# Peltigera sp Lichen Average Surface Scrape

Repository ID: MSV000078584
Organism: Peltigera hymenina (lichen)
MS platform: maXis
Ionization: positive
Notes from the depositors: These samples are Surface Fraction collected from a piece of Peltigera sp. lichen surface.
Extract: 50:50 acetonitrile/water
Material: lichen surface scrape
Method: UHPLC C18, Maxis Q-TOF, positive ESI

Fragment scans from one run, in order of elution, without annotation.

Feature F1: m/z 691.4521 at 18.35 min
#m/z	intensidad
691.4572	100
115.0994	10
218.1080	9
175.9549	9
689.3663	9
349.2262	9
520.8782	8
252.8737	8
401.9371	8
625.3359	8
667.9864	8
689.4958	8
689.5726	8
599.3865	8
158.9616	7
467.3174	7
605.2285	7
671.6230	7

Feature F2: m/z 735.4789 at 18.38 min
#m/z	intensidad
735.4820	100
474.3858	19
474.3743	16
475.3796	16
455.3173	13
430.8923	12
414.1522	12
369.3258	11
635.4561	11
498.8771	11
501.7753	11
558.3369	11
498.3854	11
689.5420	11
144.1019	10
236.1449	10
381.3055	10
456.3162	10

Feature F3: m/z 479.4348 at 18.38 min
#m/z	intensidad
479.4333	100
461.4264	27
321.3228	22
225.1407	13
422.3759	13
436.3631	11
462.4218	10
421.3499	10
462.3283	10
222.1907	10
477.4195	9
443.4093	9
251.0478	9
426.2594	8
301.2385	8
477.3303	8
329.0200	7
245.1230	7

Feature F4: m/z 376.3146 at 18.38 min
#m/z	intensidad
376.3170	100
314.0707	9
255.2436	8
364.8072	8
221.8585	8
244.9174	7
140.9383	7
262.8805	7
306.1567	7
322.8684	7
158.1060	6
335.2917	6
272.2761	6
226.9454	6
149.0208	5
238.9427	5
253.2538	5
337.1496	5

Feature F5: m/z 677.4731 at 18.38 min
#m/z	intensidad
677.4767	100
675.6516	14
243.9590	11
515.4789	10
461.1902	10
404.9126	9
430.9171	9
336.9263	9
376.3316	9
151.1519	9
339.2282	9
613.0990	9
164.1541	9
541.1365	9
103.0150	8
339.3326	8
617.7650	8
660.4827	8

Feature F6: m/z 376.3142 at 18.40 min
#m/z	intensidad
376.3151	100
368.7150	7
205.0149	6
315.1447	6
243.9379	6
238.9095	6
189.9423	5
145.0994	5
196.1169	5
368.7991	5
253.1911	5
172.9810	5
344.6835	5
280.1525	5
256.7601	5
127.1720	5
188.1034	5
354.0843	5

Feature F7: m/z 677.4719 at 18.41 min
#m/z	intensidad
677.4771	100
338.3428	53
339.3507	25
321.3119	16
200.9520	14
675.6479	13
637.0140	10
140.9859	10
376.3403	10
262.0493	10
268.2653	10
675.4420	10
245.2390	9
273.1840	9
355.2313	9
200.1510	8
659.5027	8
226.9487	8

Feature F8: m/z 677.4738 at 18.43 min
#m/z	intensidad
338.3418	100
339.3472	29
677.4831	22
321.3108	13
675.4421	10
170.1504	9
194.0798	9
675.6948	8
101.0575	8
430.9073	8
456.3081	8
196.1816	8
207.0640	8
254.2451	8
321.3486	8
166.0808	7
198.2107	7
303.3007	7

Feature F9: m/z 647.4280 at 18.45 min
#m/z	intensidad
647.4360	100
360.3211	12
447.9178	7
307.2277	6
434.1665	6
471.6833	6
431.2973	6
375.2703	6
202.9186	6
217.1104	6
644.9328	6
218.1028	6
645.5717	6
226.9513	5
607.9265	5
295.0999	5
301.1792	5
351.2536	5

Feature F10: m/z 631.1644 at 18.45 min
#m/z	intensidad
226.9505	100
430.9171	55
498.8957	51
158.9621	50
628.5074	45
629.5323	39
629.4838	37
150.1298	37
598.3997	35
229.1863	35
342.3619	34
430.8510	34
197.2236	33
380.3071	32
272.2130	30
493.3626	29
386.1827	28
583.2191	28

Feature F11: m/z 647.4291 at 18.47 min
#m/z	intensidad
647.4321	100
217.1013	8
309.1894	7
226.9568	7
173.0731	5
374.8918	5
48.9415	5
219.1412	5
396.1131	5
577.3794	5
307.1489	5
313.1356	5
627.4288	5
642.3430	5
429.2858	4
584.3577	4
158.9670	4
239.1692	4

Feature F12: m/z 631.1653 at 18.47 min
#m/z	intensidad
631.1736	100
226.9524	25
294.9448	16
430.9112	15
217.1051	13
362.9270	13
450.4732	11
627.3540	10
319.8666	9
230.0363	9
357.0777	9
335.0938	8
566.8798	8
269.0169	8
285.0070	8
629.2498	8
173.0735	8
470.9435	8

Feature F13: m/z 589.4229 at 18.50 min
#m/z	intensidad
589.4232	100
173.0794	15
174.0849	10
587.5423	9
217.1071	9
397.2213	8
251.1748	8
136.1156	8
206.0451	8
376.9005	8
160.9194	7
246.1282	7
319.2959	6
560.0235	6
579.7167	6
585.5013	6
170.9921	6
248.9779	6

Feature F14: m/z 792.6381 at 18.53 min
#m/z	intensidad
455.3102	100
456.3128	38
592.7899	10
337.1233	7
360.3333	7
252.8744	7
453.2093	7
457.3223	7
330.1698	7
730.3682	6
227.9509	6
387.1700	6
453.3351	6
453.2700	6
525.9211	6
717.8040	6
452.3200	6
453.8311	6

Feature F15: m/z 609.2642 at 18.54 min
#m/z	intensidad
609.2698	100
531.2307	23
550.2522	22
532.2311	22
503.2526	17
559.2288	17
606.3877	14
173.0825	14
515.2466	13
606.8692	12
477.2362	12
591.2592	12
485.2226	12
577.2336	12
516.2513	11
476.2209	11
294.9376	10
560.2262	10

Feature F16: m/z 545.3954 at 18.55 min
#m/z	intensidad
545.4008	100
125.0778	7
413.3442	7
393.2253	7
526.2279	7
501.4964	7
193.0465	6
211.1302	6
217.0970	6
129.9864	6
374.8981	6
530.9227	6
138.0358	6
255.0825	6
226.9397	6
358.2278	6
531.3296	6
323.1559	6

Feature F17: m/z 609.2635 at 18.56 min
#m/z	intensidad
609.2693	100
477.2379	21
606.3797	16
607.3737	16
515.2309	15
559.2264	14
485.2327	13
245.1092	13
129.9868	12
158.9624	12
473.1295	12
180.9909	12
282.0525	12
517.2626	12
531.2499	12
325.1420	12
337.1418	12
355.0978	12

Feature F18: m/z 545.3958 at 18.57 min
#m/z	intensidad
545.4012	100
481.2615	10
530.4980	8
109.1049	8
351.2826	8
179.9535	7
442.3193	7
213.1572	6
135.0015	6
391.1768	6
388.3359	6
452.8247	6
543.8011	6
239.2368	6
357.1335	6
206.9812	6
259.8930	6
395.2696	6

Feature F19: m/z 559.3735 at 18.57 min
#m/z	intensidad
559.3816	100
136.0860	8
538.6430	8
555.8340	7
358.1385	7
498.3162	7
129.9868	7
216.8108	7
325.0918	6
398.6839	6
427.2755	6
436.7696	6
411.2520	6
361.2375	6
440.3708	6
495.3793	6
499.0540	6
543.4391	6

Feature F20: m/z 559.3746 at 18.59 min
#m/z	intensidad
559.3817	100
513.3705	9
184.8918	6
557.3812	6
191.0971	6
453.2488	6
557.7065	6
489.7831	6
161.0186	6
492.1159	6
237.9734	5
162.1369	5
322.1382	5
420.9106	5
411.2524	5
514.3675	5
191.1384	5
557.4684	5

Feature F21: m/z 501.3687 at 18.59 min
#m/z	intensidad
501.3759	100
226.9530	38
499.3181	10
362.9217	9
499.3524	9
499.3832	8
109.1154	7
144.9346	7
498.3655	6
137.1329	6
300.9611	6
499.2761	6
151.1091	5
434.2920	5
477.5796	5
158.9616	5
173.0709	5
232.9830	5

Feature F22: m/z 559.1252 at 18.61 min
#m/z	intensidad
559.1297	100
557.3616	3
557.4224	3
403.3708	2
526.8594	2
540.3438	2
556.8411	2
522.1689	2
556.3908	2
289.1459	2
350.2386	2
479.0325	2
555.8451	2
455.3351	2
500.1035	2
522.2007	2
461.4072	2
325.9957	2

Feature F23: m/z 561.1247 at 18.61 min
#m/z	intensidad
559.1329	100
559.3791	59
561.1281	27
557.7103	4

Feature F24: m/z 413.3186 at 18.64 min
#m/z	intensidad
413.3229	100
398.3372	8
137.1324	8
140.9578	8
109.0609	7
138.1271	7
217.1591	7
294.2783	7
157.0598	6
128.0333	6
173.0755	6
216.1777	6
231.1629	6
364.6909	6
202.9317	6
288.2424	6
372.1597	6
239.1715	6

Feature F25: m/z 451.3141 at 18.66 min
#m/z	intensidad
451.3172	100
149.0556	15
449.3643	13
166.0012	10
158.9589	9
150.1413	8
390.3419	8
406.2054	8
419.2573	8
291.2613	8
410.8759	8
151.0730	8
239.1470	8
139.1419	8
173.0730	8
344.0269	8
435.4054	8
161.1318	7

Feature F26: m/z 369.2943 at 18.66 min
#m/z	intensidad
369.2964	100
355.0682	30
367.1192	22
266.9948	14
268.9818	14
367.2444	12
356.0673	11
356.1046	11
285.0097	11
188.9938	10
276.1004	10
367.1596	10
119.1466	9
107.1098	9
367.2765	9
167.1597	9
187.1470	9
226.9040	9

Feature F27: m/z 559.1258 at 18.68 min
#m/z	intensidad
559.1277	100
226.9477	6
217.1171	5
433.8545	4
250.8920	4
525.3945	4
455.2464	4
387.1563	4
420.8883	4
514.2994	4
372.1298	4
557.4177	4
197.9701	4
440.5045	4
252.9105	3
489.2191	3
497.3349	3
539.2484	3

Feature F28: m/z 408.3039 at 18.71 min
#m/z	intensidad
250.1773	100
221.1777	51
266.1725	35
236.1600	29
150.0868	26
362.3088	24
206.1537	23
222.1772	23
406.2957	21
278.2119	21
249.2109	15
164.1030	14
264.1934	14
267.1772	13
192.1386	13
248.1622	13
295.1697	12
368.3163	11

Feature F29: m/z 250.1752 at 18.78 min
#m/z	intensidad
103.9394	100
220.1095	83
248.1519	81
185.1848	78
196.7769	74
212.1017	72
182.9624	69
211.1231	65

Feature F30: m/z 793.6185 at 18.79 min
#m/z	intensidad
408.3067	100
409.3129	38
250.1763	28
221.1763	22
226.9563	20
251.1815	18
266.1742	18
791.7253	18
362.2915	15
236.1557	14
158.9641	12
406.2971	11
791.4876	11
48.0256	11
108.0435	10
206.1513	10
118.1046	10
268.1731	10

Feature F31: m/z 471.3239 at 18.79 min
#m/z	intensidad
469.3185	100
469.3997	80
469.4735	60
176.1142	58
413.2744	58
469.3700	51
427.2733	50
164.0310	49
158.9631	48
265.9583	48
438.2743	48
150.0886	47
448.9090	47
137.1567	46
469.2570	44
437.2790	43
190.8805	41
337.1311	41

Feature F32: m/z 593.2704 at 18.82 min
#m/z	intensidad
593.2764	100
533.2507	27
534.2577	14
461.2307	11
505.2113	6
561.2499	6
564.2342	6
447.2199	6
252.8720	6
473.2366	5
173.0726	5
431.1932	5
448.2248	4
590.4149	4
578.5109	4
456.3099	4
474.3087	4
552.6028	4

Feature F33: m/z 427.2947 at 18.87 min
#m/z	intensidad
226.9519	100
425.2729	59
425.3131	55
357.1422	46
135.1248	38
372.2661	36
121.0626	36
214.2057	36
304.1543	35
367.2809	35
179.1916	34
149.1344	33
245.2257	32
311.2907	32
158.9676	32
301.2134	32
340.1494	32
387.1896	32

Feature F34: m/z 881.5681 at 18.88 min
#m/z	intensidad
217.1052	100
200.9549	15
218.1071	14
413.2990	12
226.9509	12
283.2620	11
346.7888	11
475.3051	11
233.0082	11
158.9679	11
371.1693	11
265.9685	10
197.9795	10
230.9892	10
368.1150	10
795.4332	10
216.9761	10
329.2407	10

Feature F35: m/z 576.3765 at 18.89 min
#m/z	intensidad
573.4261	100
265.9614	86
439.1873	81
574.4144	73
507.1543	52
540.3466	51
529.3090	50
173.0801	49
96.8980	47
107.9670	44
243.9431	43
432.9489	43
539.9765	43
446.3151	42
337.2846	42
573.3514	41
165.0829	40
430.9261	40

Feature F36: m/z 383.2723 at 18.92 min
#m/z	intensidad
383.2763	100
247.7617	5
102.0946	5
315.2202	5
133.0200	5
295.0990	5
381.2979	5
214.0763	5
232.1843	5
267.2665	5
338.1425	4
343.2526	4
381.1525	4
129.9845	4
368.9573	4
381.1176	4
338.3439	4
343.1383	4

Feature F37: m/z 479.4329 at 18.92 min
#m/z	intensidad
479.4362	100
461.4290	35
321.3230	24
439.1308	23
421.3614	15
462.4278	14
477.4027	14
409.1183	11
440.1325	11
201.1725	11
322.3275	11
172.1868	10
203.2016	10
457.2740	10
463.2819	10
303.2473	9
477.2990	9
173.0811	9

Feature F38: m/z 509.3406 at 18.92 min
#m/z	intensidad
507.3495	100
441.2926	96
507.3908	89
439.1456	82
236.1284	77
226.9482	76
362.0473	72
456.3339	70
234.9828	69
362.9227	68
281.2007	65
337.1514	65
506.4663	63
447.9164	62
507.4339	62
287.1291	61
217.0976	59
122.0999	58

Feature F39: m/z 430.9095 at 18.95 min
#m/z	intensidad
226.9512	100
158.9634	30
428.3066	21
293.9683	13
429.3239	13
411.3566	11
149.0217	10
244.9594	9
212.7562	9
249.1891	9
415.9510	9
162.1416	9
427.3451	9
311.1203	9
194.0576	8
90.9761	8
428.2713	8
227.9499	8

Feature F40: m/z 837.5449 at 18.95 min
#m/z	intensidad
837.5504	100
250.1761	34
226.9512	24
702.8721	19
173.0761	19
778.7125	15
835.7502	13
408.3057	11
455.3133	11
456.3180	11
566.9100	11
430.9141	10
833.7827	10
409.3030	10
451.2967	9
833.6605	9
172.0718	8
253.1562	8

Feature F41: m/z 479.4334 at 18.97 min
#m/z	intensidad
479.4383	100
461.4279	48
421.3537	27
462.4356	25
321.3235	21
477.4149	20
250.1767	16
217.1056	15
266.1696	13
463.4265	13
477.3345	12
362.2986	11
221.1765	10
441.2942	10
225.1390	10
322.3375	10
422.3658	10
451.2801	9

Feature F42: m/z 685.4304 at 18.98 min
#m/z	intensidad
685.4317	100
301.2082	43
250.1775	21
217.1005	20
221.1718	18
236.1560	17
362.3023	17
252.8883	15
408.3177	13
479.3727	12
683.4396	12
178.0841	11
297.2742	11
682.5026	11
192.1384	11
222.1800	11
86.0298	10
198.0905	10

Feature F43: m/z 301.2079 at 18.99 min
#m/z	intensidad
301.2118	100
283.1750	5
181.7792	4
299.1590	4
146.8434	4
299.0962	4
115.1190	4
263.2281	4
276.2601	4
122.0540	4
88.9545	3
215.1234	3
236.8971	3
259.2488	3
260.2464	3
285.1029	3
203.9375	3
219.2003	3

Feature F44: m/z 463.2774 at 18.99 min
#m/z	intensidad
463.2823	100
355.2265	12
393.2118	9
461.3538	6
461.2706	5
395.2728	4
251.0789	4
363.2026	4
265.1173	3
200.7609	3
289.2244	3
306.1288	3
447.3951	3
147.8871	3
419.2587	3
429.9256	3
226.8748	2
264.0872	2

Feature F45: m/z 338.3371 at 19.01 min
#m/z	intensidad
338.3388	100
321.3159	49
303.2989	14
268.2745	13
282.2781	11
322.3166	11
184.1657	9
226.2141	9
163.1571	9
301.2094	9
150.1391	8
157.1401	8
193.1909	7
149.1329	7
125.0981	7
281.8586	7
182.1682	7
191.1822	7

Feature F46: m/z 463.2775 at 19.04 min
#m/z	intensidad
463.2785	100
251.0786	12
355.2229	11
461.3485	5
393.2050	5
351.1990	4
363.2063	4
394.2138	4
289.1071	3
461.7478	3
449.0823	3
248.0867	3
308.3171	3
226.9575	3
460.2777	3
461.6580	3
267.2395	3
335.1847	3

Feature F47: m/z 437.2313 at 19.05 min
#m/z	intensidad
437.2358	100
301.2154	14
435.3732	13
421.3515	12
339.3445	12
357.3507	12
233.2005	10
371.1569	10
51.9663	10
143.0804	10
420.4227	10
345.2603	9
369.1973	9
302.2177	9
313.2785	9
434.7475	9
370.1960	8
420.3737	8

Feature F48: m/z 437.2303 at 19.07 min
#m/z	intensidad
437.2337	100
371.1669	10
339.2393	9
229.0124	8
371.1949	8
434.3242	7
208.1296	7
260.0966	7
300.9485	7
301.2023	7
435.1999	7
343.0625	6
283.2794	6
145.1012	6
284.2845	6
301.2921	6
185.8930	6
247.2185	6

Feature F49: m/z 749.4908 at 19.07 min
#m/z	intensidad
749.4972	100
746.5823	11
746.4861	10
226.9527	10
709.3817	9
489.3829	9
203.0528	8
488.4016	8
617.1074	8
164.1490	7
711.3756	7
81.1117	7
250.0807	7
210.1877	7
341.1923	7
565.5414	7
623.3174	7
120.9823	7

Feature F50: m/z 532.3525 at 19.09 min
#m/z	intensidad
532.3550	100
515.2394	33
529.3775	33
530.3762	19
530.4337	18
427.2845	12
319.1915	11
395.2111	11
330.2375	11
218.1152	11
387.0357	11
243.1326	10
500.2054	10
465.2145	10
250.1780	10
465.3026	10
226.9508	10
195.0835	10

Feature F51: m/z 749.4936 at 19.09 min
#m/z	intensidad
749.4958	100
226.9487	11
265.9621	8
685.4119	7
430.9043	6
711.3756	6
437.1888	6
287.1978	6
427.7207	6
414.3301	6
467.6630	6
585.4501	6
331.9759	6
628.7004	6
715.8248	6
135.0028	6
525.2214	6
747.5056	5

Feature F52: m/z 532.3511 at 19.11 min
#m/z	intensidad
532.3544	100
529.3920	32
226.9467	22
455.9020	14
530.3790	14
361.2770	11
515.2494	11
369.3759	10
294.2292	10
362.9283	10
530.3160	10
467.1730	9
498.3132	8
530.5014	8
143.8526	8
329.2370	8
529.8761	8
345.2596	8

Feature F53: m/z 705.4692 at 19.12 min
#m/z	intensidad
705.4704	100
226.9446	50
430.9145	36
294.9333	26
362.9251	25
158.9627	17
498.9047	16
703.5823	15
703.8528	14
149.1303	13
404.8971	13
410.1364	13
372.0930	12
341.3176	11
403.2688	11
565.2248	11
688.6825	11
453.3134	11

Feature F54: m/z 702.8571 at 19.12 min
#m/z	intensidad
226.9498	100
430.9174	59
158.9576	47
227.9489	32
362.9186	24
698.7034	23
532.3576	23
566.8893	23
687.6573	22
184.9717	21
699.6132	21
309.1278	20
217.1005	19
408.1154	19
700.9727	19
623.1049	18
182.8367	18
457.1821	18

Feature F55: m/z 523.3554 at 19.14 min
#m/z	intensidad
133.0876	100
521.4540	81
261.1268	64
211.0918	61
217.1156	55
455.2749	51
455.3224	48
449.5472	46
498.3508	46
174.0815	45
284.8424	45
480.3789	45
521.5410	44
155.0871	43
237.1374	43
521.3586	43
409.1587	42
361.2741	41

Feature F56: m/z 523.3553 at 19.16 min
#m/z	intensidad
261.1376	100
211.1132	52
441.4545	50
455.3270	48
521.4484	47
445.3983	43
142.1582	42
314.3344	41
481.3766	40
454.1739	39
325.2573	39
452.2968	39
506.4862	39
189.1809	37
478.4074	35
362.9425	35
521.3402	35
153.1237	34

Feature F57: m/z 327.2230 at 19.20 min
#m/z	intensidad
261.1348	100
184.1350	45
240.2543	44
299.9473	33
262.1346	32
103.0786	30
183.0940	30
262.1448	30
270.7209	30
181.1092	29
187.8455	29
239.1512	29
285.2881	29
175.0194	28
230.1152	28
201.9639	27
325.1859	26
309.2004	25

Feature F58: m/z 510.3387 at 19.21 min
#m/z	intensidad
371.1599	100
445.2695	94
441.3065	71
491.2693	66
491.4546	66
243.9395	64
301.2068	58
159.1152	56
195.1105	56
252.2753	56
449.3426	55
421.4055	54
211.9042	53
326.3030	53
443.2417	53
439.1490	52
448.3643	52
491.3972	52

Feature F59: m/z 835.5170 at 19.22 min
#m/z	intensidad
173.0789	100
226.9510	27
778.7000	23
362.9221	19
430.9113	19
327.2260	18
217.1016	17
301.2068	14
777.7166	14
833.7997	13
699.4354	12
702.8771	12
832.7621	12
705.1213	12
767.5016	12
820.8459	11
770.8724	11
629.3757	11

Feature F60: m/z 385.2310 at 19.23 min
#m/z	intensidad
385.2353	100
383.2716	22
383.3124	12
303.1953	8
327.2355	7
364.8171	7
383.2013	7
349.3044	6
383.0004	6
159.1147	6
164.0710	6
315.9980	6
382.3269	6
267.1982	6
367.3724	6
162.9054	6
283.1732	6
339.3550	5

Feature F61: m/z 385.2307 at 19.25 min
#m/z	intensidad
385.2299	100
383.2598	25
315.1157	12
248.7448	11
383.3605	11
340.3509	10
101.9150	9
332.9347	9
137.8717	9
327.2175	9
177.1147	8
338.3637	8
332.0306	8
367.3625	8
364.9783	8
371.2324	7
319.2055	7

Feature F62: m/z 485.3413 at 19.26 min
#m/z	intensidad
485.3429	100
483.3680	27
441.2926	25
442.3015	24
226.9500	16
441.2328	10
239.1490	10
123.1217	9
357.1499	9
285.2350	9
385.2319	9
401.3363	8
443.3173	8
452.2797	8
482.2512	8
482.8051	8
350.1918	7
445.2648	7

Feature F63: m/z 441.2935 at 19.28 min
#m/z	intensidad
441.2937	100
371.1459	12
439.2943	11
401.2672	9
438.3513	8
144.0884	8
187.0883	8
241.1932	8
373.1711	8
439.2227	8
358.2102	8
244.1013	7
258.9928	7
383.3241	7
439.4146	7
316.1507	7
439.3733	7
343.2272	7

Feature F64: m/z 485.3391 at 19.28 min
#m/z	intensidad
485.3420	100
483.3573	54
441.2894	24
442.3065	12
216.9288	12
386.2287	12
208.0572	10
227.1871	10
483.8074	9
125.0991	9
442.2743	9
439.2686	9
481.2610	9
227.1255	8
419.9878	8
171.0952	8
245.1285	8
351.1448	8

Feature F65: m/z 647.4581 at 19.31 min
#m/z	intensidad
647.4629	100
645.5168	24
226.9548	23
217.0379	18
268.1733	16
340.3545	16
529.7289	15
436.9786	14
515.9083	14
175.1389	14
181.9522	14
158.9631	13
243.9391	13
376.3084	13
498.8949	13
240.9807	13
433.6855	13
645.5780	13

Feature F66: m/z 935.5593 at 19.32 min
#m/z	intensidad
935.5630	100
681.3564	24
362.9233	18
226.9478	15
932.8210	14
430.9107	14
827.3210	11
932.1220	10
429.0783	10
272.1394	10
504.9256	10
933.2067	10
864.7805	10
524.3761	9
575.1595	9
199.0688	9
491.3771	9
732.9324	9

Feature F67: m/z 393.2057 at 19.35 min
#m/z	intensidad
393.2094	100
183.1263	4
284.8512	3
391.2662	3
163.0050	3
208.8183	3
97.0624	3
296.8701	3
353.3156	3
321.3247	3
361.8590	3
352.2427	3
313.1748	2
137.0981	2
173.0895	2
272.0783	2
375.3020	2
327.2493	2

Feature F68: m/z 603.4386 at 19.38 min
#m/z	intensidad
603.4409	100
401.9413	19
158.9647	19
226.9500	16
173.0796	15
187.7774	14
524.6024	13
152.1264	12
59.0237	12
570.3756	12
388.3646	11
533.3519	11
601.4398	11
569.3873	11
599.8663	11
153.0533	11
532.4726	10
211.0621	10

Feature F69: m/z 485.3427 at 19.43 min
#m/z	intensidad
485.3417	100
441.2937	32
442.2892	17
421.2334	13
483.3724	12
349.1839	12
416.7048	10
482.4290	10
263.2685	9
243.9409	9
265.9615	9
427.3311	8
369.8853	8
442.3674	8
465.1539	8
203.1497	8
350.1813	8
170.9972	8

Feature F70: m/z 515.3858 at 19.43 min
#m/z	intensidad
515.3901	100
158.9598	15
513.3959	15
297.0052	12
513.3629	11
433.2970	11
495.4611	10
263.2814	10
226.9498	9
412.7853	9
362.9211	9
207.1779	9
305.9659	8
312.0044	8
477.3507	8
157.0920	8
217.1323	8
293.1419	8

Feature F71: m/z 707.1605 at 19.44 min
#m/z	intensidad
707.1688	100
705.4711	13
672.9272	10
639.4993	9
226.9468	8
640.4966	7
430.9084	7
428.1080	6
431.9176	6
672.4188	6
427.1081	5
705.1301	5
637.4065	5
567.8791	4
704.5922	4
498.8983	4
682.6993	4
514.9928	4

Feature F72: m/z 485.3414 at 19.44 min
#m/z	intensidad
485.3437	100
442.2968	32
441.2937	20
483.3597	14
482.2537	13
482.4281	9
424.3744	9
342.6766	8
464.3092	8
330.2028	8
280.9963	7
451.6718	7
468.3105	7
449.0236	7
452.7723	7
159.1117	7
339.1817	7
399.6607	7

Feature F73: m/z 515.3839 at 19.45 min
#m/z	intensidad
515.3881	100
226.9515	22
158.9616	14
513.3587	13
397.3999	11
319.2320	10
378.8855	10
511.8585	10
512.4035	10
173.0911	10
445.8702	10
146.1465	9
247.0910	9
377.1132	9
473.2205	9
310.9580	9
241.0062	9
444.3208	9

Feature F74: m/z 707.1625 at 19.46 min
#m/z	intensidad
707.1641	100
226.9495	12
705.1351	11
672.9248	11
705.4737	11
672.4294	9
158.9579	6
362.9285	6
430.9073	5
639.5029	5
640.4943	5
431.9009	5
217.1035	5
673.4290	4
363.9295	4
641.5093	4
535.5302	4
538.2927	4
